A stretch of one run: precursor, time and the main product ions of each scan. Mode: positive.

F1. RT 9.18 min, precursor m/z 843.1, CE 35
mz_values: [796.4]
intensity_values: [999]

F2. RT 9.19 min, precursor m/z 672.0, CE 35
mz_values: [418.0, 478.1, 540.6, 557.9, 582.2, 612.9, 627.8, 650.1, 651.3, 653.7]
intensity_values: [77, 345, 255, 390, 94, 172, 207, 999, 203, 470]

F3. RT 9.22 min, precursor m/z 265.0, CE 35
mz_values: [223.9, 241.7]
intensity_values: [999, 157]

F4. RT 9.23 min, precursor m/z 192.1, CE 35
mz_values: [118.9, 146.0, 147.0, 147.8, 150.1, 151.0, 156.1, 163.9, 168.7, 171.3, 174.0, 179.9, 183.1]
intensity_values: [130, 55, 31, 53, 80, 999, 245, 254, 104, 320, 300, 194, 94]

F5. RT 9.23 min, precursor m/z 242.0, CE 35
mz_values: [182.9, 195.9, 200.9, 223.9, 241.7]
intensity_values: [174, 85, 131, 999, 96]

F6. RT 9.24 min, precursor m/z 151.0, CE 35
mz_values: [109.8, 127.9]
intensity_values: [999, 40]

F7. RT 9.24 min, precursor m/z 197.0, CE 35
mz_values: [104.9, 110.7, 112.8, 113.9, 119.0, 126.9, 139.0, 140.0, 150.9, 152.9, 154.9, 155.9, 168.9, 174.0, 175.9, 179.0, 185.2, 197.1]
intensity_values: [423, 75, 58, 66, 129, 50, 78, 101, 999, 121, 175, 579, 152, 100, 180, 425, 68, 66]

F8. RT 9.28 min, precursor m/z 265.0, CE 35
mz_values: [223.9, 241.7]
intensity_values: [999, 154]

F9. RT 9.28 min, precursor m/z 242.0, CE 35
mz_values: [182.8, 196.0, 200.9, 223.9, 241.8]
intensity_values: [243, 114, 170, 999, 71]

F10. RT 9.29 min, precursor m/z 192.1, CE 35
mz_values: [116.7, 119.1, 130.2, 135.9, 146.8, 148.4, 149.8, 150.9, 156.0, 156.7, 164.0, 167.1, 168.8, 170.7, 171.8, 173.8, 181.0, 183.9]
intensity_values: [56, 291, 82, 133, 88, 159, 256, 909, 999, 168, 503, 107, 61, 270, 358, 416, 63, 90]

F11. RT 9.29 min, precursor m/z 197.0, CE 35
mz_values: [96.9, 104.9, 118.9, 133.0, 138.0, 139.1, 149.4, 150.9, 152.9, 155.0, 155.9, 169.0, 173.8, 175.3, 176.2, 179.0, 185.4, 189.2]
intensity_values: [55, 509, 209, 62, 91, 67, 132, 332, 222, 61, 999, 172, 48, 148, 136, 536, 74, 76]

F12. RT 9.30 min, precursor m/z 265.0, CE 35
mz_values: [225.8, 243.7]
intensity_values: [999, 170]

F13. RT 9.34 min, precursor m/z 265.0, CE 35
mz_values: [223.9, 241.7]
intensity_values: [999, 151]

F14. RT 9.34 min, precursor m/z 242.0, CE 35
mz_values: [183.0, 196.0, 200.9, 223.9, 241.8]
intensity_values: [212, 125, 200, 999, 89]

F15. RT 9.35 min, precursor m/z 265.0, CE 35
mz_values: [225.8, 243.9]
intensity_values: [999, 160]

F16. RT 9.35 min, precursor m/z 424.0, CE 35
mz_values: [310.0, 310.9, 382.8, 399.7, 400.5]
intensity_values: [60, 41, 999, 48, 171]

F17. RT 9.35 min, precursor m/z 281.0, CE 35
mz_values: [175.2, 197.0, 207.1, 223.0, 235.1, 237.1, 238.0, 239.7, 244.4, 249.0, 251.2, 253.0, 259.8, 260.4, 262.8, 264.4, 265.1, 268.8]
intensity_values: [31, 35, 58, 39, 129, 83, 35, 760, 30, 63, 36, 59, 41, 54, 115, 48, 999, 42]

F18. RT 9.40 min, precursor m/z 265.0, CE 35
mz_values: [225.8, 243.8]
intensity_values: [999, 160]

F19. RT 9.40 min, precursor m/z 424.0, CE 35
mz_values: [309.1, 310.0, 311.0, 327.9, 328.8, 378.2, 382.9, 399.3, 400.4]
intensity_values: [100, 225, 174, 58, 42, 36, 999, 39, 165]

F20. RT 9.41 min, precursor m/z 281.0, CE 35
mz_values: [182.9, 235.0, 237.1, 239.0, 239.8, 249.0, 252.8, 263.0, 265.0]
intensity_values: [60, 99, 42, 35, 198, 51, 90, 73, 999]

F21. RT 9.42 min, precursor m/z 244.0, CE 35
mz_values: [183.7, 184.9, 197.9, 202.9, 215.9, 220.8, 225.8, 243.8]
intensity_values: [30, 656, 380, 257, 48, 41, 999, 83]

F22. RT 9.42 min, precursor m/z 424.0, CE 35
mz_values: [183.0, 308.9, 310.0, 310.9, 311.9, 327.2, 328.9, 351.0, 377.8, 378.9, 381.0, 383.3, 384.0, 396.8, 401.3, 407.1]
intensity_values: [32, 189, 113, 653, 121, 51, 180, 79, 63, 249, 51, 93, 999, 116, 124, 60]

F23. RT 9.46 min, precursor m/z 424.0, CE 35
mz_values: [308.9, 309.9, 310.9, 327.8, 328.9, 377.4, 378.0, 380.9, 382.9, 395.8, 400.6]
intensity_values: [200, 384, 251, 96, 66, 48, 57, 35, 999, 41, 233]

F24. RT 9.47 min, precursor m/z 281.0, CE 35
mz_values: [182.9, 234.9, 235.7, 236.9, 239.9, 249.0, 252.7, 258.4, 260.5, 262.9, 265.0, 271.9]
intensity_values: [57, 89, 33, 51, 104, 83, 110, 49, 66, 48, 999, 34]

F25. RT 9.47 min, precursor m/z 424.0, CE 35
mz_values: [198.9, 310.9, 312.1, 313.0, 329.1, 329.9, 330.6, 380.0, 384.3, 384.9, 402.1, 402.8]
intensity_values: [74, 91, 175, 999, 48, 61, 82, 56, 61, 641, 84, 57]

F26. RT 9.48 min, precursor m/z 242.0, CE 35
mz_values: [184.9, 198.0, 202.9, 225.9]
intensity_values: [266, 126, 179, 999]

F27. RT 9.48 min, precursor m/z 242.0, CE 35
mz_values: [170.8, 182.9, 183.9, 197.0, 199.0, 200.9, 201.9, 214.9, 224.9]
intensity_values: [45, 106, 957, 450, 211, 69, 306, 84, 999]

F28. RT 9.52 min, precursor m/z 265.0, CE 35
mz_values: [224.0, 224.9, 242.8]
intensity_values: [102, 999, 174]

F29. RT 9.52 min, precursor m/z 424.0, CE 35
mz_values: [198.9, 309.9, 311.0, 311.9, 312.9, 329.8, 330.6, 353.9, 379.9, 384.8, 401.7, 402.5]
intensity_values: [119, 90, 75, 191, 999, 73, 149, 32, 73, 756, 35, 120]

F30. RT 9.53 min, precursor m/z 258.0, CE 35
mz_values: [198.9, 211.9, 214.0, 214.9, 216.8, 229.9, 234.8, 239.8]
intensity_values: [999, 80, 48, 52, 371, 40, 65, 54]

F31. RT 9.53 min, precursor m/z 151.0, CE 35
mz_values: [109.8, 127.9]
intensity_values: [999, 45]

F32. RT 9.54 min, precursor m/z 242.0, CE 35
mz_values: [183.0, 183.9, 197.0, 198.9, 200.9, 201.9, 213.2, 214.3, 215.0, 219.9, 223.0, 225.0]
intensity_values: [124, 829, 602, 255, 65, 309, 35, 47, 154, 39, 43, 999]

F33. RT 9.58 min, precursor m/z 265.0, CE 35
mz_values: [223.9, 224.8, 242.3, 242.9]
intensity_values: [79, 999, 60, 118]

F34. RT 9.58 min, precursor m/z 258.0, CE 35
mz_values: [198.8, 211.9, 216.0, 216.9, 239.9]
intensity_values: [999, 84, 34, 332, 97]

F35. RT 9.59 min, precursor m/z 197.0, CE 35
mz_values: [104.9, 139.1, 150.9, 152.9, 154.9, 155.9, 161.1, 169.0, 174.0, 175.0, 176.5, 179.0, 185.3]
intensity_values: [155, 41, 999, 203, 84, 674, 69, 120, 100, 69, 282, 207, 88]

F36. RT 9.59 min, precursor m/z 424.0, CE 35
mz_values: [199.0, 310.0, 311.0, 311.9, 313.0, 329.9, 330.6, 351.9, 380.0, 384.8, 401.9, 402.6]
intensity_values: [101, 53, 78, 154, 999, 40, 83, 37, 45, 455, 33, 73]

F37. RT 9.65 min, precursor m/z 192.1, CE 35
mz_values: [119.0, 122.0, 135.0, 145.9, 147.8, 150.0, 150.9, 156.0, 161.9, 171.3, 174.0, 179.9]
intensity_values: [992, 280, 175, 263, 88, 247, 819, 999, 140, 412, 149, 267]

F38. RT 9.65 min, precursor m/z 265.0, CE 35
mz_values: [224.1, 224.9, 242.9]
intensity_values: [120, 999, 162]

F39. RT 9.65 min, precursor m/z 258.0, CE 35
mz_values: [198.9, 212.0, 216.8, 234.7, 239.9]
intensity_values: [999, 113, 395, 36, 103]

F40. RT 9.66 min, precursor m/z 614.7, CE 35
mz_values: [214.8, 484.7, 498.9, 500.0, 500.8, 501.5, 540.9, 566.8, 567.9, 568.9, 584.6, 585.4, 586.4]
intensity_values: [30, 45, 35, 44, 61, 33, 35, 64, 830, 999, 64, 343, 286]

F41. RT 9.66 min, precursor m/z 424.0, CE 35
mz_values: [308.9, 310.0, 311.0, 312.0, 326.8, 328.7, 351.0, 379.0, 380.9, 382.3, 383.3, 384.0, 396.3, 397.1, 398.8, 400.9, 401.7, 406.6]
intensity_values: [209, 120, 999, 199, 56, 219, 88, 259, 77, 37, 46, 936, 48, 50, 45, 59, 120, 43]

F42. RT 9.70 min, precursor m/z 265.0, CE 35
mz_values: [223.8, 241.7]
intensity_values: [999, 165]

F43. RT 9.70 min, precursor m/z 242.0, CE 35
mz_values: [183.0, 195.9, 200.8, 213.8, 218.8, 223.8, 241.8]
intensity_values: [315, 146, 573, 46, 41, 999, 77]

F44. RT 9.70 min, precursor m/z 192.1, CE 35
mz_values: [118.9, 146.0, 148.1, 149.8, 150.9, 156.2, 161.8, 168.9, 170.9, 171.6, 174.1, 183.1]
intensity_values: [256, 113, 103, 127, 999, 616, 420, 536, 259, 156, 327, 165]

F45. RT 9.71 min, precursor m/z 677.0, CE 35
mz_values: [250.8, 522.8, 523.9, 540.8, 542.8, 560.7, 562.1, 562.9, 602.8, 603.9, 621.0, 628.0, 630.9, 632.6, 633.3, 647.8, 653.4, 666.9]
intensity_values: [107, 380, 268, 72, 150, 862, 470, 999, 117, 317, 114, 94, 425, 75, 113, 68, 105, 78]

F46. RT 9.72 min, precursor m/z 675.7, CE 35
mz_values: [430.3, 444.9, 522.9, 527.3, 528.7, 545.5, 558.8, 559.8, 560.7, 561.9, 580.8, 602.0, 602.9, 609.7, 615.1, 629.7, 647.5, 660.9]
intensity_values: [51, 34, 53, 46, 47, 36, 299, 622, 999, 771, 41, 88, 46, 44, 31, 185, 146, 51]

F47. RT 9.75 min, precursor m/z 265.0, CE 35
mz_values: [223.9, 241.7]
intensity_values: [999, 160]

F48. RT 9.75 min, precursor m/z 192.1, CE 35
mz_values: [119.1, 123.7, 129.2, 135.2, 143.2, 144.9, 146.1, 150.3, 151.0, 156.1, 156.9, 164.1, 170.8, 174.0, 175.3, 177.5, 180.1, 183.1]
intensity_values: [371, 310, 186, 77, 132, 138, 106, 135, 651, 999, 59, 475, 426, 236, 75, 127, 351, 91]

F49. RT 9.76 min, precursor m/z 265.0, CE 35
mz_values: [225.9, 243.8]
intensity_values: [999, 150]

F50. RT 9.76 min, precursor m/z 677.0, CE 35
mz_values: [337.1, 430.8, 523.8, 527.1, 543.8, 556.9, 558.9, 560.7, 562.0, 562.8, 581.1, 582.9, 602.9, 603.7, 606.0, 630.8, 633.5, 639.9]
intensity_values: [190, 90, 211, 204, 124, 140, 103, 394, 124, 999, 150, 106, 174, 134, 105, 854, 132, 92]

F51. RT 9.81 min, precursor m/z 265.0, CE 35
mz_values: [223.9, 241.8]
intensity_values: [999, 160]

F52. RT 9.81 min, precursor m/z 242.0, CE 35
mz_values: [182.9, 195.9, 200.8, 223.9, 241.8]
intensity_values: [200, 97, 246, 999, 69]

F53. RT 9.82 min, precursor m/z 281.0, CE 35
mz_values: [235.0, 239.8, 257.4, 263.0, 265.0]
intensity_values: [31, 999, 72, 43, 330]

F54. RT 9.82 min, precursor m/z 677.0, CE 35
mz_values: [411.2, 449.0, 522.9, 528.6, 544.2, 551.9, 560.7, 562.8, 602.7, 630.2, 630.9, 633.9, 648.1, 653.2, 672.8, 676.7]
intensity_values: [241, 412, 115, 196, 85, 271, 497, 999, 122, 217, 254, 171, 207, 608, 309, 135]

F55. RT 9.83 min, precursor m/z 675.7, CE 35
mz_values: [431.8, 529.9, 544.0, 545.0, 559.5, 561.7, 592.6, 603.0, 606.3, 609.0, 612.9, 630.0, 649.1, 651.5, 656.1, 660.8]
intensity_values: [173, 609, 189, 302, 941, 173, 173, 529, 999, 474, 234, 659, 165, 462, 430, 159]

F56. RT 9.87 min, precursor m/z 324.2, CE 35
mz_values: [212.2, 268.1]
intensity_values: [38, 999]

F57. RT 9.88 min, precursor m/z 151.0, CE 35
mz_values: [109.8, 127.8]
intensity_values: [999, 43]

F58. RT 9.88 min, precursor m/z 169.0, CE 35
mz_values: [127.9, 145.9]
intensity_values: [999, 44]

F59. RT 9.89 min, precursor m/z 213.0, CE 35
mz_values: [68.9, 88.0, 127.0, 142.1, 148.8, 157.0, 165.0, 166.8, 168.8, 171.1, 171.9, 177.1, 182.9, 185.0, 192.8, 195.0, 201.2, 204.7]
intensity_values: [58, 93, 77, 473, 98, 66, 76, 999, 122, 130, 246, 91, 144, 92, 65, 907, 112, 90]

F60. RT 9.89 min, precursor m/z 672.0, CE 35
mz_values: [212.0, 261.2, 556.9, 569.0, 612.5, 614.3, 616.8, 625.4, 634.6, 648.5, 651.6]
intensity_values: [87, 336, 103, 128, 254, 408, 162, 999, 366, 700, 341]

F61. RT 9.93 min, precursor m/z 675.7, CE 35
mz_values: [541.0, 588.2, 628.9, 658.0, 662.8]
intensity_values: [999, 859, 186, 410, 437]

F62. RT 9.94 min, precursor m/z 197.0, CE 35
mz_values: [94.9, 95.8, 104.9, 111.0, 119.0, 123.2, 126.0, 137.0, 141.0, 151.0, 152.8, 155.1, 156.0, 173.7, 176.1, 178.9, 184.9, 187.5]
intensity_values: [126, 97, 858, 145, 190, 102, 134, 98, 479, 638, 236, 149, 330, 295, 343, 999, 218, 121]

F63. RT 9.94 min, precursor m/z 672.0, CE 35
mz_values: [506.9, 557.6, 597.9, 626.1, 658.0, 672.1]
intensity_values: [220, 260, 111, 282, 234, 999]

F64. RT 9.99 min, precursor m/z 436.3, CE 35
mz_values: [260.7, 390.6, 391.2, 394.9, 418.9, 427.6]
intensity_values: [52, 503, 999, 70, 98, 34]

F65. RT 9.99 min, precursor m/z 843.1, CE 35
mz_values: [779.7, 797.1, 801.0]
intensity_values: [767, 785, 999]

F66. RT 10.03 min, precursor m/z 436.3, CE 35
mz_values: [148.9, 391.0, 398.9]
intensity_values: [41, 999, 31]

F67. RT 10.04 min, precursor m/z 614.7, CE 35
mz_values: [176.5, 394.1, 568.9, 612.0]
intensity_values: [482, 299, 300, 999]

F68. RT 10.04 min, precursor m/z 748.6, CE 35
mz_values: [699.9]
intensity_values: [999]

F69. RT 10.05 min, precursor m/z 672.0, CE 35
mz_values: [292.9, 380.1, 455.0, 567.1, 628.9, 643.8, 653.2, 654.0]
intensity_values: [369, 579, 348, 252, 999, 375, 699, 424]

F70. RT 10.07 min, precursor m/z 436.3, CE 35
mz_values: [149.0, 279.0, 391.0]
intensity_values: [35, 64, 999]

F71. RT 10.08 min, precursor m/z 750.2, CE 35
mz_values: [692.4]
intensity_values: [999]

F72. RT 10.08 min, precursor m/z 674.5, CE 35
mz_values: [415.2, 523.1, 584.7, 627.9, 642.8, 651.6, 658.8]
intensity_values: [270, 501, 193, 999, 465, 731, 707]

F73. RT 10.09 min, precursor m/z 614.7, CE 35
mz_values: [540.9, 579.1, 582.1, 596.3, 597.0, 597.6]
intensity_values: [123, 245, 939, 391, 826, 999]

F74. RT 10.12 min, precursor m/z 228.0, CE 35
mz_values: [186.8, 210.0]
intensity_values: [999, 63]

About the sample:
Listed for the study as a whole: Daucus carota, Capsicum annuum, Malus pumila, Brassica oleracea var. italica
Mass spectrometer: LTQ-FT (Thermo Fisher Scientific)
Sample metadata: isolate: KDRI2022_SE62_KP014; tissue: fruit; organism: Cucurbita maxima
Study: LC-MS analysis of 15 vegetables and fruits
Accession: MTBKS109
